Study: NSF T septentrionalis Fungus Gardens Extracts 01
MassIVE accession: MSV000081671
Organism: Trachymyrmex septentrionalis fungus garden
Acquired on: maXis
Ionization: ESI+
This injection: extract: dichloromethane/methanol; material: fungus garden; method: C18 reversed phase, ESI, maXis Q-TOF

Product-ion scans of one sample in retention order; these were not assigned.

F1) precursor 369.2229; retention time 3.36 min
179.0860 15
185.1101 18
191.0964 17
195.0246 14
197.1077 16
213.1047 17
214.9942 14
216.9913 22
225.0910 100
229.1960 14
237.0849 16
245.0011 16
245.1449 14
249.0655 16
254.0859 19
257.0845 21
258.0475 15
261.0964 16
270.1510 19
270.9712 15
271.1777 17
281.0690 17
282.9816 20
285.1896 19
287.2713 20
289.2055 17
295.1115 26
302.9088 16
310.0633 15
316.0346 17
320.1398 28
324.1278 17
324.1923 48
333.1572 19
340.7331 21
358.2198 52

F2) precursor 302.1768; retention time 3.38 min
175.0722 3
176.8954 4
177.0268 6
178.0815 6
179.0851 15
180.0856 7
181.0614 5
182.0705 14
183.0787 6
197.0963 89
198.1001 14
199.1032 4
200.1169 3
204.0203 6
204.0761 5
210.0668 6
214.0064 3
224.0938 5
225.0576 5
225.0933 100
226.0967 7
227.1172 10
232.0694 3
239.1058 3
241.0798 3
243.1431 6
249.1603 8
250.0809 5
264.9990 5
269.1129 6
270.1455 20
284.1262 7
285.0918 5
286.1836 3
287.0799 6

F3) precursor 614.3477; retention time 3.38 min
193.0545 9
203.0718 10
217.1629 7
251.0649 6
257.0831 6
285.1340 6
294.0649 12
304.2158 8
309.1001 6
323.1219 8
334.2043 6
338.1039 6
338.9620 6
352.1219 6
353.1075 6
376.1729 5
378.1876 6
379.1574 9
385.0724 8
394.1190 5
394.1477 5
404.0269 7
416.0155 6
421.5054 6
434.9803 6
436.1204 8
436.7194 6
437.0867 6
463.7060 8
476.7013 5
484.1882 7
532.0439 6
549.3355 6
576.0644 6
612.3325 7
614.3466 100

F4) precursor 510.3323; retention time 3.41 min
173.9998 2
187.1177 2
195.1515 16
223.1458 100
224.1512 10
225.1542 2
266.0861 2
284.8964 2
312.1622 3
324.2423 4
335.0663 2
336.2301 22
337.2351 5
338.9939 3
366.1032 2
421.2864 6
476.0864 2

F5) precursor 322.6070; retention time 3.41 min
174.0975 7
178.0467 7
185.1000 100
186.1060 83
187.1072 7
191.0661 7
192.0673 56
197.0992 7
201.1350 7
206.0497 13
220.0592 25
221.0733 21
222.0754 35
223.0800 9
224.0824 7
226.0160 7
229.0868 11
232.0671 12
237.0872 6
238.0460 8
238.0944 13
239.0781 6
247.0501 8
248.0596 95
257.0639 17
264.0736 7
273.0968 7
274.0656 7
277.1638 7
281.0672 8
281.1575 7
281.2180 6
288.0833 6
291.0766 7
305.1280 6
313.0833 8

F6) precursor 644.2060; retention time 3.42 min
185.0990 100
186.1015 17
187.0961 13
218.0528 4
224.1133 5
224.1573 6
225.0891 5
248.0581 13
269.1586 5
279.1223 5
283.1067 4
314.1434 6
341.1059 4
360.1606 5
369.9706 4
375.1065 6
379.0858 5
380.0779 5
399.1142 4
455.0325 7
461.1180 7
462.1544 5
468.4848 4
478.0956 5
483.0832 4
497.6517 4
512.9351 4
524.1142 4
539.1061 4
548.1716 9
550.9280 4
600.2165 57
601.2134 12
601.2476 11
602.2154 6
636.1850 5

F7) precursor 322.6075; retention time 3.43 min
169.1041 6
170.0751 11
177.0402 8
185.0997 79
186.1087 28
187.1053 10
189.0448 8
192.0681 28
193.0805 18
204.0343 6
206.0491 36
207.0545 7
220.0637 22
221.0695 78
222.0764 52
225.0909 11
229.0897 13
230.0972 22
231.0973 6
232.0262 10
232.0607 13
233.0356 10
236.0979 6
245.0683 8
246.0790 7
247.0507 6
248.0593 100
249.0639 6
256.1115 6
257.0549 8
259.0387 9
273.1130 7
274.0721 6
287.0661 7
311.1068 12
312.1094 8

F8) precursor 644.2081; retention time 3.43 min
185.1010 100
186.1053 28
187.1216 4
195.1496 4
219.0817 3
222.0762 4
248.0586 7
257.1326 4
263.0378 4
281.1087 4
311.1509 3
321.1390 3
321.2405 3
331.1877 3
333.1987 3
339.1849 3
353.0556 3
382.1220 3
394.0685 4
398.1207 3
423.0136 3
434.1387 3
460.5495 4
464.7157 5
470.0125 3
491.9233 4
501.5194 3
511.1335 5
522.7015 5
539.1288 5
540.1399 3
541.1536 4
600.2179 52
601.2186 21
602.2234 12
611.9807 3

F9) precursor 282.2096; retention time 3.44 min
168.0944 23
169.1011 12
170.1148 14
173.1385 57
174.1442 18
177.0931 21
179.0874 45
181.0942 18
187.1117 19
189.1311 16
191.1556 18
197.0975 100
198.1022 21
200.2037 13
201.0914 16
201.1314 36
202.1291 44
203.0714 13
203.1394 12
211.1406 15
219.0549 21
219.1393 37
220.0173 12
220.1571 12
223.0316 13
225.0956 22
226.1058 15
227.0677 13
233.0854 13
241.0510 14
242.0757 16
261.1613 12
264.2014 69
265.2077 17
280.1514 20
282.2083 96

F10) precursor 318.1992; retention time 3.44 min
178.0561 9
180.0877 12
180.1365 14
186.1084 14
195.0696 11
197.0917 15
202.9078 22
204.0111 8
213.0482 9
218.1562 100
219.1619 21
221.0508 15
221.0763 7
225.0944 10
229.0191 17
230.0822 10
230.1064 12
230.1577 10
236.0658 13
236.1042 11
237.1381 15
239.1247 8
243.0561 12
251.8714 9
257.0858 10
257.1048 10
275.0668 10
275.1885 9
283.1180 13
286.1433 13
292.0839 6
298.1418 19
316.1039 13
316.2295 35

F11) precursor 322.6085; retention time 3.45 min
176.0331 3
177.0498 5
185.1018 90
186.1073 39
187.1009 8
192.0692 52
193.0722 9
205.0465 4
206.0475 15
207.0525 6
212.0884 3
220.0637 29
221.0710 55
222.0782 45
223.0836 7
229.0901 16
230.0614 4
230.0991 12
232.0254 5
232.0657 9
233.0386 6
244.0651 7
246.0762 5
247.0573 7
248.0580 100
249.0604 12
257.0656 7
258.0695 4
259.0762 3
273.0803 3
275.0746 3
292.1040 4
304.0695 4
311.1061 9
313.1281 4
321.1048 4

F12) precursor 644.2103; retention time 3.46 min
185.1008 100
186.1042 12
187.0947 6
192.0676 2
248.0588 4
322.2130 2
351.1000 2
397.1010 2
541.1492 3
600.2204 64
601.2238 24
602.2230 4

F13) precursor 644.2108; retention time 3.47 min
185.1018 100
186.1072 23
187.0899 4
248.0593 2
294.0894 2
308.0828 2
365.1105 2
380.0975 3
385.1874 3
452.1668 2
557.1395 2
582.9405 2
600.2213 53
601.2238 29
602.2241 6
602.3749 3
603.2269 3
644.2125 2

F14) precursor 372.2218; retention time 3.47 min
165.0745 8
175.0811 8
179.0837 9
181.0758 9
181.1083 7
182.0806 5
194.0741 6
194.1013 7
197.1006 27
199.0989 7
204.0142 10
207.0791 10
207.1286 8
209.0978 27
210.0710 13
218.1545 9
222.0723 12
225.0938 100
226.0934 15
227.2109 6
231.1144 6
237.0945 76
238.0969 5
247.0883 6
257.1057 6
263.1336 7
268.0747 7
272.2214 6
284.0711 8
308.0414 6
309.1008 7
314.1339 7
345.1732 7
351.0375 8
354.2062 6
355.2216 7

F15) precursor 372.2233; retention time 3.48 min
167.0916 4
178.0963 4
179.0868 4
181.1044 17
182.0744 6
183.0730 5
189.0722 4
191.0837 8
194.0728 4
197.0987 25
198.1006 8
202.0995 4
208.0801 8
209.0986 9
209.2399 3
212.0827 5
213.0795 4
225.0938 100
226.0991 15
227.0936 3
233.0655 4
234.1121 5
237.0942 91
239.1037 3
244.1856 5
251.1929 3
264.1450 4
270.1641 7
271.1521 4
284.1664 4
293.1530 4
302.1054 5
325.2206 6
333.0615 5
354.2221 17
370.2623 4

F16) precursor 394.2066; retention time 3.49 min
177.0125 8
177.0692 11
177.0933 8
179.0884 12
182.0775 20
184.0944 9
189.9725 11
192.0913 7
197.1036 9
207.0842 14
208.0894 7
209.0955 13
212.0839 11
225.0938 76
226.0997 7
227.1022 9
228.0851 11
237.0958 100
239.0972 7
243.1079 14
243.9973 17
247.1368 8
260.0849 9
273.0071 7
278.0914 7
288.1314 9
293.0797 9
295.0533 7
297.0271 7
331.1351 33
332.1408 10
333.0913 7
345.1077 7
355.0879 7
370.0320 7
376.2076 9

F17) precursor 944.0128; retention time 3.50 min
283.0969 13
310.1685 16
383.0753 11
472.1991 11
477.8977 13
491.1425 13
510.8645 11
573.0573 16
573.4081 13
613.0536 14
624.6298 22
651.0239 12
653.5632 15
661.5600 14
663.1475 15
668.2681 12
669.0533 11
671.1544 11
694.6217 16
713.1823 18
723.2504 17
738.3915 16
739.0411 13
748.1874 14
750.6429 12
765.1569 14
783.0619 12
820.1070 11
826.2273 12
844.3002 13
863.0084 11
872.8392 14
884.9124 11
910.0453 11
940.3973 12
944.0120 100

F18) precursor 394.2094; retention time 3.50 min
165.0538 4
169.1017 4
178.0807 4
179.1046 4
189.0073 5
189.9698 5
197.1010 35
207.0510 4
207.9368 5
209.1025 15
210.0713 8
225.0958 100
226.0986 8
227.1408 4
232.9237 4
235.0708 4
237.0958 68
238.1005 9
244.0025 17
245.9553 6
265.0789 5
265.1120 6
269.1229 5
280.9463 5
286.0714 4
292.0631 5
292.0992 7
297.0592 4
312.1371 5
313.1316 4
331.1382 46
332.1326 6
339.2874 4
349.1510 11
350.1859 6
351.1826 4

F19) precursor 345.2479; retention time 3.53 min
175.1224 13
185.1116 47
192.0556 7
193.0533 7
196.0598 9
219.1497 7
226.1632 7
233.1676 100
234.1811 19
239.1642 17
240.1648 6
244.0046 9
244.1205 7
244.1915 10
248.0606 7
248.1673 8
249.9741 7
252.1470 8
261.1664 63
262.1597 10
264.1302 9
268.0916 7
270.1803 11
271.1853 37
281.0604 8
283.1084 7
286.1855 8
288.2099 24
293.1560 8
303.2247 8
310.2028 7
311.2101 9
326.0231 12
327.1328 7
328.1776 9
343.1856 18

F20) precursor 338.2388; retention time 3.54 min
175.1226 9
184.9649 10
185.1069 24
189.1378 11
195.1270 15
207.0629 10
210.1532 10
217.1286 10
221.0773 13
227.1806 35
231.1311 13
233.1685 100
234.1716 19
239.1621 10
241.9569 10
245.1494 13
247.2482 11
256.2704 21
259.1469 11
261.0728 8
261.1605 41
271.1826 9
272.1920 15
277.1805 8
280.1669 8
281.0706 8
283.0862 8
286.0247 11
288.2092 40
289.2043 17
291.1725 16
301.1866 11
307.0878 13
308.0488 9
322.0239 12
336.1364 13

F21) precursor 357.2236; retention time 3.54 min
185.0597 14
185.1047 14
202.1105 74
203.1103 13
209.0883 11
216.1287 100
218.1032 30
218.1395 14
225.0965 23
225.9930 14
227.1608 12
229.9480 13
243.1170 22
245.0361 13
253.1396 26
261.1635 12
265.1017 13
273.0914 12
275.0724 13
275.1147 11
279.1055 32
283.0523 13
284.0793 15
306.1125 13
310.1863 12
323.0912 25
323.2445 17
324.2212 16
326.7008 12
327.1967 14
337.0133 15
338.1162 12
340.0122 14
340.1042 35
341.2508 22
355.1758 15

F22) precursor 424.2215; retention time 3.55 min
171.0924 8
175.1395 8
184.0966 8
197.1239 8
220.1383 8
222.1006 8
224.9259 9
225.0929 28
226.1042 10
231.0735 12
237.0954 8
238.0215 8
239.0743 14
243.1005 8
255.1429 10
259.0855 9
261.9768 8
281.9739 12
285.1948 13
291.0744 8
293.1006 8
297.8049 8
314.2195 13
327.1239 9
333.1560 8
334.1610 8
337.0776 12
337.2034 10
343.1399 100
344.1420 55
375.2607 11
381.6625 11
394.1143 10
406.2126 10
406.3011 9
407.1156 9

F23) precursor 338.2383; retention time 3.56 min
175.1300 24
181.1239 10
185.1086 50
186.1078 12
196.0987 12
201.1400 10
203.0912 12
208.0923 11
210.1520 12
210.1767 14
212.0948 12
217.1289 13
219.1126 13
225.9871 14
227.1841 14
228.1705 19
231.1497 16
233.1678 100
234.0074 14
234.1725 36
244.0316 11
244.1429 12
247.1855 19
261.1637 39
262.1611 13
271.1858 18
282.0875 16
288.1639 14
288.2109 65
289.2134 17
300.1374 10
309.0973 16
310.1193 13
319.1013 13
320.2217 11
336.0963 19

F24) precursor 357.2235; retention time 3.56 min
194.1136 7
202.1110 26
203.1165 15
216.1259 100
217.1215 7
225.0960 29
227.0699 8
228.1282 8
229.1617 9
233.1664 8
237.1657 7
242.0924 10
242.1410 14
244.1147 10
245.0776 8
249.0967 7
249.9786 11
251.1078 7
252.0431 8
268.0940 8
270.1978 7
279.0864 9
280.0991 8
286.0864 10
295.2045 7
304.1980 10
311.1355 10
312.2072 8
315.1636 8
322.0851 10
325.1054 8
334.2016 10
340.0426 8
340.1119 14
341.1445 8
341.2495 8

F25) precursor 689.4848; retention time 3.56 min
239.1595 3
241.0852 4
243.9996 3
261.2005 6
288.2151 7
289.0543 4
289.1938 6
289.2161 5
305.1070 4
322.2598 3
337.1668 3
359.0883 3
371.2053 3
384.2680 4
391.8246 4
395.0032 4
396.1230 3
402.2818 23
403.2927 14
407.0687 3
421.0462 3
423.4647 5
460.1984 3
463.0434 3
471.0383 3
505.0437 3
509.0655 3
515.3699 23
516.3721 22
520.0376 3
551.2099 3
582.7303 3
613.1818 3
645.4892 4
687.4624 5
689.4867 100

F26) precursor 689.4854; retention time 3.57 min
175.1235 4
185.1062 2
194.0496 1
221.0843 2
222.0778 1
232.9840 1
271.1334 2
277.0427 1
288.2124 5
289.1971 8
317.0757 1
330.1322 2
357.2250 5
365.1352 2
381.0026 1
402.2863 29
402.8803 2
403.2850 7
404.2890 3
455.1708 1
458.2174 2
473.7155 2
478.4727 3
485.1187 1
499.3936 1
515.3698 25
516.3691 8
517.3865 2
546.3538 2
559.7498 2
598.1855 2
668.3720 1
672.4503 2
684.9008 1
687.4660 2
689.4852 100

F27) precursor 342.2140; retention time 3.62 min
175.1222 21
179.0885 6
182.0767 5
183.0869 3
185.1073 22
195.0817 2
197.0997 15
207.1191 3
210.1611 3
211.0744 2
225.0961 100
226.0974 16
227.1768 8
228.1737 3
233.1694 95
234.1703 4
239.1564 11
243.1101 4
244.1347 3
261.1653 18
271.1822 26
286.1928 2
288.2090 32

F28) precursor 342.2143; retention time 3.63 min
175.1233 10
185.1064 7
197.1016 11
198.1012 2
225.0962 100
226.0989 11
227.1772 2
233.1707 59
234.1717 3
239.1549 5
243.1067 4
261.1649 10
271.1809 9
288.2092 14

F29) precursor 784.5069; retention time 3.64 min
178.1188 100
219.1269 69
225.0912 64
226.0984 50
239.1546 48
247.1552 44
307.1668 48
323.6675 60
332.0514 91
371.1931 44
371.2408 48
374.9807 74
385.1207 45
385.9449 55
386.7889 68
393.0956 47
420.0568 50
426.0370 43
451.1443 79
452.1557 46
478.1403 54
489.1692 56
558.1003 52
564.6803 50
565.1136 72
579.2396 48
580.9532 66
581.7106 50
608.0699 53
622.3082 48
633.2079 50
670.1644 58
684.3932 56
694.3763 47
712.2612 50
725.9235 46

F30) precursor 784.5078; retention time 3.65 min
177.1132 100
221.1416 79
249.0646 55
257.0859 59
265.1705 77
309.2029 50
327.1987 55
329.0531 60
333.1744 81
356.9588 71
358.1820 54
365.2458 61
390.1426 50
397.2545 46
418.1133 56
421.1245 58
462.2378 48
480.0041 59
484.9803 70
512.0678 52
525.1077 54
530.7100 60
533.1126 58
552.9450 64
565.2059 57
604.3339 76
616.8074 54
617.2714 62
622.1861 54
642.2486 46
678.5144 67
679.1840 58
689.4846 55
703.6416 51
751.1335 51
764.3809 67

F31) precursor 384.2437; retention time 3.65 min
178.1254 4
182.0740 5
183.1535 72
184.1600 13
185.1532 5
199.1172 6
200.1281 7
205.1360 100
210.1029 4
213.1500 4
219.1874 7
223.0947 4
234.0991 9
236.1302 5
237.0931 5
239.2531 6
249.1153 4
251.1822 5
261.1346 4
262.9659 4
269.1266 16
273.0961 6
274.0401 4
274.1345 4
287.1390 8
288.1809 4
300.1858 6
304.0947 7
306.1190 7
317.9631 9
321.1347 7
324.2156 8
349.2254 7
366.1936 4
367.2282 7
382.3234 5

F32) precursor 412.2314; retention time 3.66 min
183.1100 39
185.1041 18
187.0409 20
197.1089 71
199.0729 17
221.0892 19
228.1068 18
257.0293 23
270.1624 95
273.1326 17
277.1711 17
279.2091 19
284.1601 37
307.1190 58
312.1051 21
319.6952 100
320.1931 32
330.1099 18
333.1924 19
334.1289 17
341.6909 71
342.2082 28
343.1939 21
344.1374 17
345.1082 22
354.1671 17
366.1870 17
370.1617 17
371.1865 36
392.1687 25
396.1484 17
399.1717 30
410.2128 21

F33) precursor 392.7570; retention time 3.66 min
183.0908 9
197.1025 6
205.1369 6
208.1029 8
210.1463 7
212.2074 6
213.0970 11
216.9633 7
218.0834 6
223.0830 5
225.0989 5
238.0937 5
241.0936 18
247.1595 6
268.0485 5
273.0844 6
276.9567 8
277.1309 10
291.1360 5
291.1750 7
306.0519 8
313.1218 6
317.6702 6
328.1578 7
331.1410 100
332.1431 26
333.1524 9
341.2437 7
351.0994 5
361.1191 6
361.2747 5
367.0990 5
376.1978 16
377.2018 8
390.2013 5
390.2684 5

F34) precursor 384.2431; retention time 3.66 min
178.1241 20
183.1539 31
184.1562 7
196.0896 7
197.0536 6
205.1043 8
205.1343 100
205.1703 6
205.1930 8
211.1195 6
212.1174 7
232.9473 6
237.0960 13
239.1211 5
240.0728 6
247.0887 9
248.1213 5
248.9843 7
261.1272 6
269.1264 23
270.1226 6
280.1679 13
303.0883 5
304.1388 7
305.0570 5
307.0724 5
309.1075 7
313.1417 7
326.2002 6
327.2167 6
338.9911 5
340.2277 7
342.0945 10
351.2462 7
357.1120 6
382.1619 8

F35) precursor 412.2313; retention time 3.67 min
177.0650 28
183.1062 64
185.1028 27
194.0889 27
197.1033 72
198.0558 22
219.1033 27
229.1103 22
233.0827 35
252.1034 23
265.1454 22
270.1561 100
277.1693 53
284.1551 36
285.0258 23
290.1446 27
297.1688 24
307.1167 28
308.1213 28
311.0706 32
312.1591 32
315.1334 25
319.6944 86
320.2012 47
331.1540 25
333.1438 32
366.1926 72
367.1971 55
369.1703 22
371.1789 69
383.2195 30
384.2092 37
388.1935 23
395.1387 22
399.1801 23
400.1777 27

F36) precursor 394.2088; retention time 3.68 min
167.0204 5
175.0389 5
181.0728 7
182.0847 6
196.9486 4
197.0940 5
203.0721 6
209.1005 17
213.0997 8
213.1459 4
215.1330 7
223.0806 9
225.0948 29
226.1022 5
237.0959 50
238.1006 11
239.1093 7
241.1186 6
249.0471 7
255.0605 5
262.1061 5
268.0757 7
271.1142 11
284.0562 5
295.1432 5
304.1423 6
313.1280 21
331.1393 100
332.1413 19
334.1026 7
350.1615 5
354.1764 5
359.1035 5
362.1094 5
376.1971 13
377.1992 7

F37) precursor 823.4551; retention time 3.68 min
177.0447 5
206.0428 4
231.0217 5
265.0821 3
324.0673 6
324.2342 4
353.1297 4
396.1928 3
398.1652 3
415.3121 3
415.7013 3
423.1685 3
428.9611 3
439.1284 3
469.2401 5
481.1838 3
514.7092 4
521.1376 3
535.0972 12
536.1108 3
548.0460 4
553.2337 3
557.2955 4
579.0157 3
597.1362 4
607.2978 5
616.2365 4
634.1595 3
655.1552 3
721.3942 6
721.4368 3
771.2772 3
779.4661 100
780.4658 40
781.4673 14
782.4572 5

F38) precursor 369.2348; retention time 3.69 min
175.1234 33
185.1047 14
199.9687 6
203.0169 6
210.1521 23
216.1434 61
217.1482 6
218.1622 13
226.1633 6
227.1767 14
232.1566 7
237.1057 6
239.1587 13
244.1400 26
245.1549 7
252.1180 35
254.1217 9
260.1489 8
271.1872 8
275.1404 6
277.1275 8
280.1099 8
288.2086 100
289.2038 14
292.1598 6
298.1909 7
299.1882 6
302.2262 6
309.1830 14
311.1198 7
322.7091 6
324.2042 6
335.1203 6
337.1781 9
352.2466 7
365.2796 8

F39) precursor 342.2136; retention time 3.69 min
175.1205 12
179.0967 6
181.0704 4
182.0794 3
184.0971 3
185.1083 11
197.0440 2
197.1013 11
201.0576 3
207.0871 2
209.1718 3
210.0732 3
210.1634 4
211.0805 3
221.0979 3
223.0663 3
225.0955 100
226.0983 27
227.1843 3
233.1709 44
239.1002 3
239.1526 5
240.1369 3
241.0548 2
243.1500 3
257.1699 4
258.1178 3
261.1672 3
265.1380 3
268.0822 3
271.1815 12
282.2171 4
288.2079 22
305.1831 3
305.2373 2
332.2356 3

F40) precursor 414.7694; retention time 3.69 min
187.1133 45
205.0702 51
212.0818 47
213.1056 46
228.1112 58
242.0898 53
260.0620 45
269.1268 44
277.0681 53
293.1933 44
301.1066 47
308.1544 75
320.1914 57
322.1013 52
326.0627 48
333.6860 60
336.2096 47
341.6931 58
343.1910 62
354.2364 43
357.1617 54
360.1437 44
369.0748 51
371.1805 99
378.1489 44
384.2281 100
393.1996 47
395.3182 55
413.2535 50
